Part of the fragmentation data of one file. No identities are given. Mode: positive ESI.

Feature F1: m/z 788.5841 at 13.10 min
[788.592,11]
[788.578,11]
[786.928,3]
[786.769,3]
[786.636,2]
[786.583,100]
[725.545,4]
[537.381,5]
[485.295,5]
[431.318,6]

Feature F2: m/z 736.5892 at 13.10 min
[736.594,100]
[256.238,1]
[255.235,16]
[228.208,3]
[227.204,35]
[133.089,1]
[95.087,1]

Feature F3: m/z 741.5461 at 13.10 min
[741.582,1]
[741.556,14]
[741.552,100]
[741.548,24]

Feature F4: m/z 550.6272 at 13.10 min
[550.676,1]
[550.654,14]
[550.643,15]
[550.635,16]
[550.632,87]
[550.628,100]
[549.631,2]

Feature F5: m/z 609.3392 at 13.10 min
[609.347,38]
[609.343,100]
[609.339,22]
[135.102,3]
[133.089,3]
[121.068,4]
[105.075,3]

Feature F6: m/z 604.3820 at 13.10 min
[604.387,100]
[602.388,14]
[570.302,7]
[568.330,10]
[531.296,15]
[476.237,29]
[475.241,21]
[475.234,23]
[264.171,12]
[263.165,55]
[219.130,14]
[207.106,19]
[178.134,11]
[177.132,78]
[163.076,18]
[122.071,17]
[121.066,27]
[111.043,9]

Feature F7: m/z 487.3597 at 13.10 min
[487.365,29]
[487.361,100]
[487.358,16]
[477.690,26]
[472.349,18]
[472.338,15]
[472.331,14]
[471.336,15]
[471.332,38]
[418.090,16]
[386.067,14]
[359.209,41]
[321.249,19]
[209.135,24]
[209.121,17]
[177.117,15]
[133.087,18]
[103.058,24]

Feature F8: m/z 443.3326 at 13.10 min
[443.337,100]
[443.334,42]
[443.330,35]
[427.311,15]
[427.307,6]
[399.256,25]
[399.253,28]
[316.188,24]
[271.164,19]
[209.121,22]
[121.068,22]

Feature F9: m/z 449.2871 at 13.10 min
[449.293,21]
[449.290,100]
[383.185,16]
[337.144,14]
[315.082,14]
[227.130,24]

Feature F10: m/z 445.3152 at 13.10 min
[445.319,46]
[445.316,100]
[311.120,16]
[138.910,16]

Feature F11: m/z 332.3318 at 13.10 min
[332.336,100]
[332.333,71]
[332.330,29]
[241.278,6]
[240.270,7]
[119.090,5]
[119.088,4]

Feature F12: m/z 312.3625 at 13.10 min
[312.367,41]
[312.364,100]
[312.102,1]

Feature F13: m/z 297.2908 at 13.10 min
[297.293,100]
[256.266,15]
[237.262,22]
[214.255,25]
[111.119,27]
[102.132,25]

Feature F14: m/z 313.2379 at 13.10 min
[313.239,62]
[313.236,100]
[267.244,5]
[200.241,4]
[131.044,7]
[107.087,11]

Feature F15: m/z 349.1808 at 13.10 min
[349.184,100]
[317.158,7]
[309.066,8]
[276.115,6]
[214.991,6]
[206.896,8]

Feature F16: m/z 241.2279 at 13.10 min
[199.227,60]
[198.227,77]
[198.224,48]
[142.160,100]
[142.159,54]
[125.135,78]
[117.072,62]
[100.112,72]

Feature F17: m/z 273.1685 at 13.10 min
[273.169,100]
[241.111,2]

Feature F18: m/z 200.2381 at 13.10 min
[200.241,73]
[200.239,100]
[117.149,1]
[116.147,3]
[116.146,10]
[116.144,3]

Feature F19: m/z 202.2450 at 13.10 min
[202.247,69]
[202.243,26]
[185.212,15]
[117.149,100]
[116.156,12]
[116.146,51]

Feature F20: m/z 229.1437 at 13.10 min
[229.149,13]
[229.147,15]
[229.144,100]
[229.142,93]
[229.039,4]

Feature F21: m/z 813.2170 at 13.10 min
[813.219,40]
[811.562,34]
[810.873,28]
[810.864,34]
[799.519,29]
[743.473,23]
[729.219,22]
[671.453,25]
[229.135,29]
[177.106,21]
[173.156,33]
[133.087,33]
[118.095,24]
[115.114,49]
[115.113,100]
[103.078,21]
[101.096,57]
[99.118,23]

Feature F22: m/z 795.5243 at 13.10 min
[793.872,73]
[793.868,45]
[793.863,100]
[793.440,59]
[793.222,52]
[214.160,49]
[147.105,43]
[145.124,47]
[133.087,75]
[117.093,55]
[117.091,78]
[115.114,67]
[115.113,63]
[115.111,80]
[103.076,80]
[101.061,49]
[101.060,78]
[99.120,49]

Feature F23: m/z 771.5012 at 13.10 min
[769.862,60]
[769.857,100]
[769.849,67]
[769.511,74]
[769.274,59]
[727.978,78]
[679.915,61]
[446.303,63]
[367.932,68]
[290.243,68]
[171.110,57]
[147.082,82]
[127.078,62]
[115.114,72]
[115.075,59]
[113.136,67]
[111.119,89]
[103.076,84]

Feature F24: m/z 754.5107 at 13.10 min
[754.518,100]
[754.514,53]
[754.509,42]
[754.505,60]
[752.852,30]
[752.844,34]
[752.835,37]
[752.510,45]
[752.163,74]
[177.115,29]
[147.107,32]
[133.089,75]
[117.093,61]
[117.091,40]
[115.114,29]
[115.113,28]
[103.079,41]
[103.076,36]

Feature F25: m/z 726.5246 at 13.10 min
[724.503,32]
[723.848,41]
[721.732,31]
[233.181,33]
[117.095,29]
[117.093,100]
[117.091,40]
[115.114,75]
[103.078,32]
[103.076,40]
[99.082,31]

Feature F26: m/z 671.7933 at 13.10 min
[671.793,31]
[670.143,18]
[669.972,100]
[669.464,45]
[424.978,17]
[413.784,9]
[407.282,9]
[348.912,9]
[214.160,18]
[173.158,23]
[117.093,12]
[115.113,16]

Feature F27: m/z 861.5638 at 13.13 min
[861.559,24]
[843.610,10]
[813.539,17]
[590.421,25]
[528.353,35]
[201.251,4]
[201.242,21]
[200.241,100]
[200.236,60]
[174.068,4]

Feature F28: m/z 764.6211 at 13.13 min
[764.631,48]
[764.627,40]
[764.618,20]
[762.618,17]
[762.570,16]
[529.425,13]
[321.278,20]
[319.213,17]
[227.201,25]
[195.098,33]
[128.121,13]
[102.133,29]
[102.130,100]
[102.127,15]
[102.093,15]
[101.085,17]
[101.072,32]
[100.114,19]

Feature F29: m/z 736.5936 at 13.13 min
[736.594,100]
[256.243,1]
[256.238,1]
[255.235,15]
[228.208,3]
[227.204,25]
[199.171,1]
[137.135,1]
[133.087,1]
[109.103,1]
[95.087,1]

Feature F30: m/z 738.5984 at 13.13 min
[738.603,28]
[736.599,100]
[283.264,2]
[256.236,5]
[255.235,35]
[228.210,8]
[228.205,11]
[227.204,65]
[199.171,2]
[109.103,3]
[95.087,9]

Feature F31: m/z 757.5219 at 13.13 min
[757.525,100]
[755.651,2]
[755.582,2]
[678.161,1]
[163.117,3]
[133.089,3]

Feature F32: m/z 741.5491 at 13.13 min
[741.582,2]
[741.556,29]
[741.552,100]
[741.548,37]

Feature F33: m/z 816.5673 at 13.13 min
[816.575,97]
[816.571,100]
[815.018,76]
[814.914,76]
[813.778,85]
[811.224,69]
[806.931,96]
[571.869,78]
[355.231,63]
[228.205,82]
[141.167,57]
[131.107,57]
[127.151,70]
[116.118,68]
[116.117,96]
[103.078,68]
[99.082,87]
[97.102,80]

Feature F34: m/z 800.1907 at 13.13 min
[800.199,81]
[800.194,28]
[798.545,100]
[687.468,33]
[635.747,29]
[364.792,40]
[363.911,30]
[301.224,32]
[243.177,28]
[211.242,28]
[173.156,30]
[173.100,34]
[133.091,31]
[133.089,49]
[131.107,54]
[127.151,28]
[115.114,63]
[103.076,78]

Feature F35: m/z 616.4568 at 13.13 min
[616.463,100]
[616.459,77]
[599.448,33]
[599.440,23]
[599.436,42]
[599.424,25]
[459.279,25]
[415.261,27]
[309.194,26]
[249.045,29]
[229.216,43]
[217.112,27]
[177.115,24]
[134.093,25]
[133.089,65]
[133.087,64]
[117.096,32]
[115.063,24]

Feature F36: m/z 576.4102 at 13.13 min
[576.416,100]
[574.445,4]
[560.390,9]
[559.388,22]
[559.376,14]
[277.224,10]
[276.948,2]
[191.070,4]
[142.940,6]
[135.083,16]
[133.091,12]
[121.066,19]
[119.049,14]

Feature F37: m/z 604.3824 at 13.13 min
[604.387,100]
[602.396,8]
[571.317,10]
[533.301,9]
[532.316,7]
[531.303,13]
[476.251,10]
[476.237,17]
[475.245,15]
[475.234,24]
[264.168,28]
[263.168,49]
[219.145,8]
[207.103,31]
[177.132,80]
[177.127,23]
[163.076,21]
[121.066,16]

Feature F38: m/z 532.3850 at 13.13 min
[532.385,100]
[530.389,21]
[517.368,17]
[516.348,18]
[515.361,86]
[515.350,41]
[513.422,9]
[471.343,17]
[403.238,22]
[384.284,19]
[359.218,25]
[277.217,13]
[221.140,34]
[149.100,28]
[135.082,28]
[133.089,54]
[121.066,21]
[105.072,20]

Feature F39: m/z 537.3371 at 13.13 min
[537.345,73]
[537.341,100]
[537.337,40]
[537.334,18]
[535.376,2]
[535.292,5]
[469.177,8]
[215.174,26]
[95.047,14]

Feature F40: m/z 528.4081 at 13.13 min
[528.415,63]
[528.408,100]
[514.253,2]
[511.390,35]
[511.376,22]
[468.363,13]
[373.683,2]
[372.233,6]
[371.228,19]
[133.089,20]

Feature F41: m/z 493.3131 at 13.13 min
[493.320,31]
[493.317,100]
[493.313,43]
[493.306,16]
[459.242,10]
[357.154,11]
[154.941,4]
[153.998,13]
[101.064,13]
[98.033,27]

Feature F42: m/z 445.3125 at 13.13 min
[445.319,100]
[445.316,64]
[445.312,25]
[445.309,41]
[429.387,14]
[272.201,19]

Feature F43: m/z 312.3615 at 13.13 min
[312.370,53]
[312.367,100]
[312.364,86]
[312.361,29]

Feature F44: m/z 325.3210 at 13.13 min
[325.324,100]
[325.321,58]
[113.072,22]

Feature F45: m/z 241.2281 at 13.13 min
[241.232,78]
[241.229,94]
[198.224,64]
[171.153,100]
[125.135,67]
[114.128,96]

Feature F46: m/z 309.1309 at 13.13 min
[309.133,100]
[309.130,32]
[241.045,10]
[224.973,18]
[101.061,25]

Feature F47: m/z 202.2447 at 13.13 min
[202.245,100]
[117.149,78]
[117.146,27]
[116.146,62]

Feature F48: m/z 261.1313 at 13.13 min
[261.136,36]
[261.134,100]
[261.131,27]
[261.128,29]

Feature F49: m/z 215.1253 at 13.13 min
[215.128,100]
[215.125,71]
[157.104,18]

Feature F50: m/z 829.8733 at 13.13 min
[828.231,59]
[827.895,33]
[825.455,33]
[741.556,100]
[741.552,68]
[385.803,33]
[177.117,39]
[147.103,51]
[133.087,36]
[133.085,37]
[117.093,79]
[117.091,79]
[115.121,35]
[115.113,81]
[115.077,49]
[115.074,35]
[105.072,35]
[99.081,38]

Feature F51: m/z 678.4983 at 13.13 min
[678.498,100]
[676.544,28]
[676.483,29]
[591.389,51]
[437.368,48]
[283.096,41]
[141.094,51]
[97.102,37]

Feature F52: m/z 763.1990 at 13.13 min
[763.207,100]
[763.198,95]
[761.558,44]
[757.864,24]
[573.067,28]
[568.891,24]
[488.688,35]
[298.739,28]
[185.139,28]
[173.158,27]
[134.090,25]
[117.095,35]
[115.116,52]
[115.114,47]
[103.078,34]
[103.076,77]
[101.093,31]
[99.082,23]

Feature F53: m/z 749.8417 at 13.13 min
[749.850,57]
[749.842,52]
[749.837,100]
[748.194,36]
[748.190,37]
[747.550,28]
[747.524,50]
[746.004,32]
[496.365,28]
[415.313,30]
[165.092,27]
[133.087,48]
[117.095,75]
[117.093,34]
[116.118,31]
[115.114,36]
[115.113,96]
[99.082,31]

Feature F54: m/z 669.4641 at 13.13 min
[669.473,44]
[669.469,100]
[669.464,70]
[667.491,48]
[667.487,25]
[667.483,23]
[658.977,17]
[301.723,16]
[272.201,18]
[243.182,13]
[175.135,13]
[174.158,12]
[173.158,14]
[173.154,16]
[117.093,21]
[115.116,14]
[115.114,12]
[115.113,17]

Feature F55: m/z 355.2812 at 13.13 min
[355.284,22]
[355.281,100]
[355.278,29]
[97.066,16]

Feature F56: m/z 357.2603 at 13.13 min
[357.298,16]
[357.271,43]
[357.268,45]
[357.265,23]
[357.262,100]
[357.259,37]
[357.256,24]
[356.286,7]

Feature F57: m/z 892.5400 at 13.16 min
[892.553,49]
[892.549,26]
[892.544,99]
[892.539,36]
[482.298,24]
[225.131,24]
[149.090,25]
[147.082,27]
[133.089,69]
[133.087,25]
[131.069,25]
[117.095,35]
[105.074,34]
[105.072,100]
[105.070,50]
[105.069,24]
[103.078,31]
[103.076,29]

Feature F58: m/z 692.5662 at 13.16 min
[692.570,100]
[675.542,1]
[663.134,1]
[343.291,1]
[299.255,1]
[256.238,2]
[256.233,2]
[255.235,10]
[228.215,1]
[228.208,2]
[227.242,1]
[227.204,21]
[171.137,1]
[135.120,1]
[124.119,1]
[109.105,1]
[97.101,1]
[95.085,1]

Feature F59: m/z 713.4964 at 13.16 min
[713.507,19]
[713.503,100]
[713.498,33]
[713.494,74]
[713.490,21]
[647.487,3]
[525.415,5]
[428.278,6]
[384.327,7]
[161.099,3]
[128.144,4]

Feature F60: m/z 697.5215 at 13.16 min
[697.561,2]
[697.557,2]
[697.528,100]
[697.523,42]
[697.494,1]

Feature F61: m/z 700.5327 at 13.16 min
[700.532,5]
[698.530,100]

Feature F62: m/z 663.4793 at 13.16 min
[663.480,100]
[661.491,14]
[661.454,21]
[648.444,5]
[457.365,6]
[145.064,20]
[111.083,11]
[107.087,22]

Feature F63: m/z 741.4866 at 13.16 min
[741.496,60]
[741.492,92]
[739.849,33]
[739.845,69]
[739.840,100]
[739.832,60]
[739.810,32]
[734.833,33]
[616.643,42]
[461.259,33]
[378.255,34]
[143.106,31]
[135.091,29]
[133.087,46]
[129.094,43]
[117.093,46]
[101.096,47]
[99.082,33]

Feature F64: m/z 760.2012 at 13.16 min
[760.207,37]
[760.202,59]
[741.199,27]
[723.708,41]
[655.655,44]
[622.938,31]
[449.109,26]
[445.122,39]
[372.108,49]
[372.105,45]
[371.106,67]
[371.103,100]
[371.097,29]
[355.070,27]
[301.720,34]
[223.066,62]
[159.117,37]
[149.046,41]

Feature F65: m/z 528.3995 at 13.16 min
[526.433,6]
[495.358,22]
[411.281,13]
[243.123,19]
[131.165,11]
[130.164,36]
[130.163,100]
[130.161,14]
[128.146,3]

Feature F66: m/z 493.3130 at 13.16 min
[493.320,36]
[493.317,100]
[493.313,21]
[491.297,2]
[427.183,6]
[425.161,3]
[409.264,4]
[357.154,3]
[155.071,6]
[112.069,1]
[112.056,6]
[111.043,6]
[105.070,6]

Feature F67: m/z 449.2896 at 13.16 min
[449.290,100]
[383.194,9]
[335.122,9]
[245.177,7]
[145.123,23]
[115.079,9]
[95.048,6]

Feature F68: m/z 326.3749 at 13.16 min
[326.385,21]
[326.382,100]
[326.379,90]
[326.376,61]
[326.374,17]
[326.254,4]

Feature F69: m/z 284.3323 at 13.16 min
[284.337,17]
[284.334,100]
[284.331,31]
[284.329,27]

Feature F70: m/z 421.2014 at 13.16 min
[421.208,100]
[421.204,15]
[419.138,19]
[285.070,11]
[225.098,18]
[217.049,22]
[216.925,19]
[212.111,24]

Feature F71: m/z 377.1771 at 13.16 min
[377.183,51]
[377.180,100]
[377.177,50]
[309.886,7]
[250.954,2]
[239.947,12]
[182.894,7]
[161.022,10]
[96.922,13]

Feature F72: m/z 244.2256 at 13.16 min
[198.222,76]
[172.139,11]
[172.116,100]
[144.087,28]
[97.066,40]

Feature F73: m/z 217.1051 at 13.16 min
[217.112,24]
[217.109,58]
[217.107,24]
[217.105,100]
[217.102,39]

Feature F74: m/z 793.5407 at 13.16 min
[793.552,40]
[793.538,30]
[791.572,36]
[791.185,31]
[788.521,37]
[785.727,40]
[778.250,33]
[772.499,35]
[766.244,35]
[715.074,35]
[697.532,33]
[173.158,52]
[147.107,38]
[144.113,27]
[133.087,100]
[115.116,36]
[115.114,93]
[97.104,26]

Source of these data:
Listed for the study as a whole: Penicillium atramentosum, Vibrio cholerae O1 biovar El Tor
MS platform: timsTOF fleX
Study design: Raw timsTOF fleX data were converted to open formats (mzML, imzML) with the TIMSCONVERT workflow to preserve ion mobility data. Samples include extracts from Penicillium atramentosum and Vibrio cholerae, alongside a methanol solvent control.
Preparation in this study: LC-TIMS-MS/MS and MALDI-TIMS-qTOF imaging on a timsTOF fleX; samples at 1 mg/mL in methanol.
Method: timsTOF fleX
Title: TIMSCONVERT Raw Data LC-TIMS-MS/MS MALDI-TIMS-qTOF-DD MAALDI-TIMS-qTOF-IMS
